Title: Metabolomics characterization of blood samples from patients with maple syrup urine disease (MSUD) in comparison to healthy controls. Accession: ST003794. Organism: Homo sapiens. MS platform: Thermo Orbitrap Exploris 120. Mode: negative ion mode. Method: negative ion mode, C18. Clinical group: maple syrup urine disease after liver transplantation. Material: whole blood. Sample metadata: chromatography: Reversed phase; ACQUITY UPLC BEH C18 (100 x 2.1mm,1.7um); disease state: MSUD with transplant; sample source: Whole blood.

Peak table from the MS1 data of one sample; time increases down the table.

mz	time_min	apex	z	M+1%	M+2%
847.581	2.82	1.1e5	-	-	-
569.479	2.82	1.1e5	-	-	-
434.336	2.82	7.8e4	-	-	-
211.134	2.82	7.0e4	-	-	-
82.505	2.82	6.6e4	-	-	-
402.308	2.82	6.1e4	-	-	-
105.017	2.82	6.6e5	-	-	-
858.549	2.82	3.0e5	1	61	-
550.352	2.82	2.0e5	1	40	-
822.530	2.82	1.8e5	-	-	-
93.846	2.82	1.3e5	-	-	-
830.592	2.83	6.0e5	1	53	-
569.498	2.83	1.3e5	-	-	-
780.583	2.83	1.2e5	-	-	-
133.031	2.83	8.6e4	-	-	-
894.543	2.83	7.6e4	-	-	-
496.409	2.83	6.5e4	-	-	-
171.030	2.83	5.9e4	-	-	-
872.566	2.83	3.4e5	-	-	-
286.274	2.83	1.2e5	-	-	-
165.041	2.83	9.0e4	-	-	-
623.526	2.83	7.4e4	-	-	-
914.576	2.83	7.1e4	-	-	-
389.296	2.83	6.5e4	-	-	-
491.320	2.83	6.1e4	-	-	-
852.576	2.84	2.4e5	-	-	-
418.326	2.84	1.5e5	-	-	-
238.969	2.84	7.5e4	-	-	-
123.902	2.84	6.6e4	-	-	-
801.510	2.84	6.3e4	-	-	-
819.523	2.84	1.9e5	-	-	-
453.395	2.84	1.2e5	-	-	-
157.087	2.84	7.7e4	-	-	-
827.527	2.85	7.2e4	-	-	-
283.237	2.85	6.8e4	-	-	-
105.017	2.85	6.4e5	-	-	-
778.578	2.85	5.7e5	-	-	-
802.488	2.85	2.0e5	1	46	-
916.592	2.85	1.7e5	1	61	-
564.367	2.85	8.7e4	-	-	-
495.369	2.85	8.6e4	-	-	-
196.025	2.85	7.2e4	-	-	-
317.251	2.85	6.9e4	-	-	-
383.317	2.85	6.7e4	-	-	-
417.211	2.85	6.6e4	-	-	-
883.517	2.85	5.9e4	-	-	-
744.482	2.86	2.8e5	-	-	-
833.538	2.86	1.3e5	-	-	-
90.503	2.86	8.1e4	-	-	-
858.679	2.86	7.6e4	-	-	-
927.614	2.86	6.2e4	-	-	-
824.509	2.86	6.0e4	-	-	-
311.296	2.86	4.2e5	1	27	-
918.607	2.86	1.2e5	1	71	-
917.540	2.86	1.2e5	-	-	-
911.566	2.86	7.6e4	-	-	-
616.398	2.86	7.1e4	-	-	-
818.520	2.87	3.9e5	-	-	-
325.311	2.87	1.9e5	-	-	-
79.614	2.87	1.7e5	-	-	-
853.580	2.87	1.4e5	-	-	-
755.583	2.87	9.2e4	-	-	-
714.472	2.87	8.6e4	-	-	-
683.101	2.87	7.9e4	-	-	-
785.517	2.87	7.5e4	-	-	-
145.965	2.87	7.5e4	-	-	-
122.023	2.87	7.1e4	-	-	-
892.681	2.87	6.6e4	-	-	-
93.957	2.87	6.0e4	-	-	-
867.595	2.87	7.2e5	-	-	-
744.547	2.87	2.3e5	-	-	-
922.579	2.87	1.6e5	-	-	-
505.333	2.87	1.4e5	-	-	-
861.569	2.87	7.8e4	-	-	-
636.388	2.87	7.4e4	-	-	-
759.501	2.87	6.8e4	-	-	-
415.322	2.88	5.1e5	1	31	-
579.500	2.88	1.5e5	-	-	-
443.248	2.88	6.6e4	-	-	-
522.425	2.88	6.5e4	-	-	-
869.603	2.88	6.5e4	-	-	-
854.519	2.88	6.1e4	-	-	-
273.979	2.88	6.0e4	-	-	-
519.348	2.89	5.2e5	1	39	-
93.398	2.89	3.2e5	-	-	-
66.010	2.89	2.5e5	-	-	-
791.543	2.89	1.6e5	-	-	-
221.958	2.89	6.2e4	-	-	-
93.509	2.89	1.5e5	-	-	-
562.383	2.89	1.1e5	-	-	-
698.485	2.89	9.9e4	-	-	-
505.427	2.89	9.7e4	-	-	-
361.258	2.89	7.5e4	-	-	-
918.543	2.89	6.6e4	-	-	-
299.259	2.89	6.4e4	-	-	-
731.487	2.90	2.6e5	1	55	-
784.513	2.90	1.6e5	-	-	-
98.395	2.90	1.2e5	-	-	-
387.327	2.90	8.7e4	-	-	-
235.979	2.90	6.5e4	-	-	-
98.507	2.90	6.5e4	-	-	-
842.555	2.90	5.6e5	1	54	12
423.385	2.90	1.8e5	1	39	-
792.553	2.90	8.4e4	-	-	-
557.458	2.91	5.5e5	1	44	-
561.380	2.91	2.8e5	-	-	-
461.327	2.91	9.7e4	-	-	-
923.582	2.91	9.7e4	-	-	-
816.503	2.91	1.0e5	-	-	-
735.566	2.91	8.6e4	-	-	-
740.488	2.91	6.6e4	-	-	-
80.002	2.91	9.5e4	-	-	-
827.564	2.92	6.2e5	-	-	-
687.461	2.92	1.9e5	1	44	-
869.538	2.92	9.4e4	-	-	-
748.527	2.92	8.0e4	-	-	-
841.642	2.92	6.7e4	-	-	-
908.564	2.92	6.5e4	-	-	-
596.545	2.92	7.8e4	-	-	-
817.506	2.92	6.1e4	-	-	-
534.357	2.93	1.6e5	1	39	-
323.296	2.93	6.4e4	-	-	-
680.451	2.94	2.7e5	-	-	-
552.472	2.94	1.8e5	-	-	-
283.275	2.94	9.2e4	-	-	-
135.895	2.94	6.0e4	-	-	-
733.550	2.94	1.6e5	-	-	-
223.028	2.95	9.6e4	-	-	-
357.280	2.95	7.0e4	-	-	-
475.343	2.95	4.6e5	1	34	-
239.060	2.95	1.9e5	-	-	-
134.035	2.95	1.3e5	-	-	-
273.979	2.95	6.2e4	-	-	-
461.334	2.95	5.9e4	-	-	-
790.538	2.95	2.5e5	-	-	-
681.454	2.95	1.2e5	-	-	-
165.041	2.95	1.1e5	-	-	-
753.566	2.95	9.1e4	-	-	-
731.507	2.95	7.6e4	-	-	-
772.530	2.96	6.2e5	1	58	-
84.948	2.96	3.1e5	-	-	-
595.542	2.96	2.0e5	-	-	-
840.506	2.96	1.8e5	1	60	-
85.059	2.96	1.1e5	-	-	-
846.526	2.96	8.3e4	-	-	-
734.554	2.96	8.1e4	-	-	-
827.522	2.96	8.0e4	-	-	-
255.230	2.96	1.5e5	-	-	-
82.028	2.96	6.8e4	-	-	-
734.594	2.96	6.2e4	-	-	-
90.059	2.97	3.9e5	-	-	-
82.168	2.97	1.5e5	-	-	-
784.477	2.97	7.3e4	-	-	-
134.895	2.98	6.2e5	-	-	-
551.468	2.98	4.3e5	-	-	-
82.057	2.98	3.9e5	-	-	-
311.223	2.98	7.9e4	-	-	-
847.530	2.98	6.9e4	-	-	-
312.823	2.98	6.8e4	-	-	-
492.346	2.98	6.6e4	-	-	-
580.504	2.98	6.5e4	-	-	-
744.556	2.98	4.6e5	1	44	14
578.383	2.98	9.2e4	-	-	-
801.504	2.98	7.5e4	-	-	-
763.533	2.98	7.2e4	-	-	-
787.496	2.98	6.7e4	-	-	-
867.522	2.98	6.1e4	-	-	-
868.535	2.99	1.7e5	-	-	-
806.555	2.99	9.0e4	1	56	-
845.675	2.99	8.3e4	-	-	-
773.581	2.99	8.0e4	-	-	-
407.310	2.99	7.2e4	-	-	-
87.617	2.99	6.4e4	-	-	-
838.433	2.99	6.0e4	-	-	-
844.533	2.99	3.6e5	1	39	-
741.517	2.99	1.4e5	-	-	-
255.230	2.99	1.1e5	-	-	-
867.660	2.99	8.9e4	-	-	-
504.374	2.99	7.3e4	-	-	-
173.118	2.99	6.8e4	-	-	-
90.171	3.00	4.8e5	-	-	-
248.080	3.00	1.2e5	-	-	-
614.464	3.00	1.2e5	-	-	-
523.437	3.00	1.1e5	-	-	-
552.352	3.00	1.1e5	-	-	-
492.362	3.00	7.4e4	-	-	-
515.390	3.00	7.4e4	-	-	-
255.224	3.00	6.3e4	-	-	-
92.950	3.00	1.3e5	-	-	-
844.569	3.00	7.5e4	-	-	-
522.323	3.00	6.1e4	-	-	-
551.356	3.00	6.1e4	-	-	-
843.522	3.00	6.4e5	-	-	-
160.936	3.00	3.4e5	-	-	-
820.511	3.00	1.5e5	1	60	-
620.452	3.00	1.5e5	1	49	-
641.483	3.00	8.9e4	-	-	-
508.349	3.00	8.1e4	-	-	-
311.981	3.00	8.1e4	-	-	-
849.488	3.00	6.6e4	-	-	-
934.728	3.00	6.5e4	-	-	-
757.503	3.00	6.4e4	-	-	-
93.061	3.00	6.3e4	-	-	-
598.516	3.00	6.1e4	-	-	-
136.892	3.01	2.9e5	-	-	-
133.992	3.01	2.2e5	-	-	-
161.914	3.01	1.4e5	-	-	-
135.895	3.01	1.0e5	-	-	-
755.486	3.01	7.5e4	-	-	-
685.445	3.01	1.3e5	-	-	-
804.539	3.01	8.5e4	1	58	-
204.942	3.01	7.7e4	-	-	-
803.592	3.01	7.3e4	-	-	-
479.374	3.02	2.0e5	1	31	-
425.400	3.02	1.2e5	-	-	-
96.020	3.02	7.4e4	-	-	-
849.569	3.02	6.5e4	-	-	-
835.588	3.02	5.9e4	-	-	-
811.513	3.02	2.8e5	-	-	-
772.512	3.02	7.1e4	-	-	-
196.025	3.02	6.5e4	-	-	-
926.470	3.03	1.2e5	-	-	-
910.454	3.03	1.2e5	-	-	-
822.614	3.03	9.5e4	-	-	-
640.480	3.03	1.7e5	-	-	-
820.641	3.03	1.6e5	-	-	-
863.585	3.03	1.5e5	-	-	-
619.461	3.03	1.1e5	-	-	-
531.442	3.03	8.0e4	-	-	-
577.484	3.04	6.3e5	1	48	-
479.320	3.04	2.6e5	1	30	-
762.529	3.04	1.2e5	-	-	-
152.986	3.04	8.1e4	-	-	-
99.926	3.04	7.5e4	-	-	-
854.497	3.04	7.0e4	-	-	-
425.364	3.04	6.6e4	-	-	-
185.118	3.04	6.1e4	-	-	-
833.514	3.04	2.7e5	-	-	-
550.336	3.04	1.2e5	-	-	-
857.575	3.04	1.1e5	-	-	-
221.082	3.04	1.0e5	-	-	-
850.523	3.04	9.7e4	-	-	-
872.630	3.04	9.1e4	-	-	-
459.348	3.04	8.7e4	-	-	-
129.056	3.04	6.4e4	-	-	-
549.340	3.04	6.2e4	-	-	-
754.572	3.04	6.0e4	-	-	-
92.508	3.04	5.9e4	-	-	-
870.623	3.05	5.1e5	-	-	-
340.203	3.05	3.8e5	-	-	-
506.329	3.05	2.4e5	1	32	-
128.950	3.05	2.1e5	-	-	-
265.148	3.05	1.9e5	-	-	-
90.282	3.05	1.5e5	-	-	-
848.485	3.05	1.4e5	-	-	-
327.180	3.05	1.3e5	-	-	-
202.634	3.05	9.8e4	-	-	-
341.196	3.05	9.1e4	-	-	-
753.553	3.05	7.7e4	-	-	-
299.259	3.05	6.9e4	-	-	-
877.600	3.05	6.9e5	-	-	-
326.188	3.05	5.5e5	-	-	-
312.172	3.05	5.4e5	-	-	-
503.355	3.05	4.5e5	1	26	-
756.519	3.05	3.8e5	1	49	-
781.523	3.05	1.9e5	-	-	-
499.252	3.05	1.6e5	1	35	-
854.555	3.05	1.2e5	-	-	-
173.082	3.05	1.1e5	-	-	-
911.457	3.05	7.5e4	-	-	-
675.187	3.05	7.5e4	-	-	-
814.542	3.05	7.5e4	-	-	-
479.310	3.05	7.2e4	-	-	-
711.461	3.05	6.8e4	-	-	-
102.938	3.05	6.1e4	-	-	-
832.511	3.05	5.5e5	-	-	-
818.555	3.05	2.3e5	-	-	-
489.339	3.05	1.0e5	-	-	-
901.544	3.05	1.0e5	-	-	-
618.459	3.05	8.0e4	-	-	-
856.606	3.05	7.9e4	-	-	-
581.515	3.05	6.0e4	-	-	-
555.463	3.06	1.9e5	1	31	-
710.530	3.06	1.1e5	-	-	-
173.046	3.06	7.6e4	-	-	-
851.527	3.06	7.5e4	-	-	-
109.016	3.06	7.3e4	-	-	-
821.607	3.06	6.5e4	-	-	-
476.346	3.06	6.4e4	-	-	-
461.334	3.06	6.1e4	-	-	-
834.578	3.06	2.5e5	-	-	-
862.581	3.06	2.3e5	-	-	-
313.165	3.06	1.4e5	-	-	-
927.471	3.06	1.4e5	1	71	-
132.943	3.06	1.2e5	-	-	-
397.332	3.06	1.2e5	-	-	-
686.485	3.06	9.2e4	-	-	-
463.344	3.06	6.3e4	-	-	-
506.378	3.07	3.6e5	-	-	-
871.626	3.07	2.5e5	-	-	-
417.211	3.07	9.5e4	-	-	-
902.548	3.07	6.0e4	-	-	-
93.021	3.07	2.8e5	-	-	-
856.571	3.07	1.8e5	-	-	-
502.359	3.07	1.1e5	-	-	-
704.620	3.07	6.2e4	-	-	-
899.529	3.07	6.1e4	-	-	-
831.559	3.08	5.6e5	-	-	-
396.348	3.08	1.2e5	-	-	-
712.501	3.08	1.1e5	-	-	-
116.921	3.08	7.9e4	-	-	-
477.359	3.08	3.2e5	1	29	-
870.551	3.08	2.4e5	1	56	-
878.604	3.08	2.2e5	-	-	-
723.497	3.09	7.6e4	-	-	-
753.491	3.09	7.0e4	-	-	-
638.464	3.09	6.2e4	-	-	-
875.585	3.09	2.0e5	-	-	-
90.731	3.09	4.1e5	-	-	-
790.561	3.10	7.1e5	-	-	-
730.503	3.10	4.5e5	1	47	-
464.331	3.10	1.6e5	-	-	-
869.675	3.10	4.7e5	-	-	-
874.581	3.10	3.6e5	-	-	-
901.665	3.10	2.7e5	-	-	-
709.526	3.10	2.0e5	-	-	-
752.487	3.10	1.8e5	-	-	-
683.511	3.10	1.7e5	-	-	-
815.628	3.10	1.4e5	-	-	-
283.254	3.10	6.5e4	-	-	-
753.566	3.10	6.3e4	-	-	-
311.982	3.10	5.9e4	-	-	-
127.001	3.11	5.4e5	-	-	-
764.545	3.11	2.8e5	-	-	-
828.531	3.11	9.3e4	-	-	-
758.498	3.11	9.0e4	-	-	-
762.508	3.11	7.0e4	1	73	-
277.181	3.11	6.6e4	-	-	-
507.381	3.11	6.6e4	-	-	-
112.052	3.11	6.3e4	-	-	-
791.564	3.11	3.4e5	-	-	-
119.035	3.11	1.4e5	-	-	-
338.315	3.11	1.2e5	-	-	-
759.500	3.11	7.7e4	-	-	-
779.506	3.11	6.3e4	-	-	-
902.668	3.12	1.7e5	-	-	-
461.364	3.12	1.3e5	-	-	-
753.554	3.12	8.2e4	-	-	-
90.843	3.12	4.2e5	-	-	-
802.523	3.12	1.6e5	1	52	-
165.019	3.12	1.1e5	-	-	-
337.311	3.13	5.2e5	-	-	-
870.679	3.13	2.9e5	-	-	-
780.519	3.13	3.1e5	-	-	-
852.539	3.13	9.3e4	-	-	-
536.357	3.13	7.8e4	-	-	-
824.545	3.14	7.7e5	1	54	-
826.524	3.14	7.1e5	1	47	-
752.550	3.14	4.9e5	-	-	-
83.394	3.14	1.7e5	-	-	-
363.327	3.14	1.3e5	-	-	-
83.506	3.14	6.8e4	-	-	-
187.098	3.14	4.3e5	-	-	-
168.989	3.14	9.6e4	-	-	-
793.535	3.14	9.4e4	-	-	-
677.536	3.14	2.3e5	1	62	-
934.728	3.14	6.0e4	-	-	-
824.508	3.15	4.3e5	1	58	-
755.506	3.15	2.9e5	-	-	-
312.299	3.15	2.7e5	-	-	-
765.548	3.15	1.3e5	-	-	-
778.503	3.15	1.1e5	-	-	-
806.534	3.15	1.1e5	-	-	-
699.520	3.15	7.8e4	-	-	-
481.426	3.15	6.5e4	-	-	-
861.549	3.15	5.0e5	1	58	22
489.376	3.15	1.9e5	1	40	-
689.476	3.15	1.4e5	1	47	-
533.458	3.15	8.8e4	-	-	-
571.437	3.15	6.8e4	-	-	-
732.513	3.15	6.8e4	-	-	-
120.032	3.16	4.1e5	-	-	-
772.511	3.16	1.5e5	1	41	-
493.336	3.16	1.1e5	1	42	-
851.600	3.16	9.9e4	-	-	-
821.555	3.16	9.2e4	-	-	-
768.519	3.16	9.0e4	-	-	-
311.982	3.16	6.2e4	-	-	-
774.528	3.16	4.2e5	1	49	-
789.613	3.16	3.0e5	-	-	-
89.174	3.16	1.8e5	-	-	-
800.509	3.16	1.2e5	-	-	-
204.146	3.16	9.9e4	-	-	-
810.567	3.16	9.2e4	-	-	-
407.310	3.16	7.4e4	-	-	-
754.503	3.17	6.2e5	-	-	-
559.473	3.17	2.5e5	1	46	-
687.461	3.17	1.6e5	1	33	-
689.496	3.17	1.2e5	-	-	-
743.506	3.17	8.6e4	-	-	-
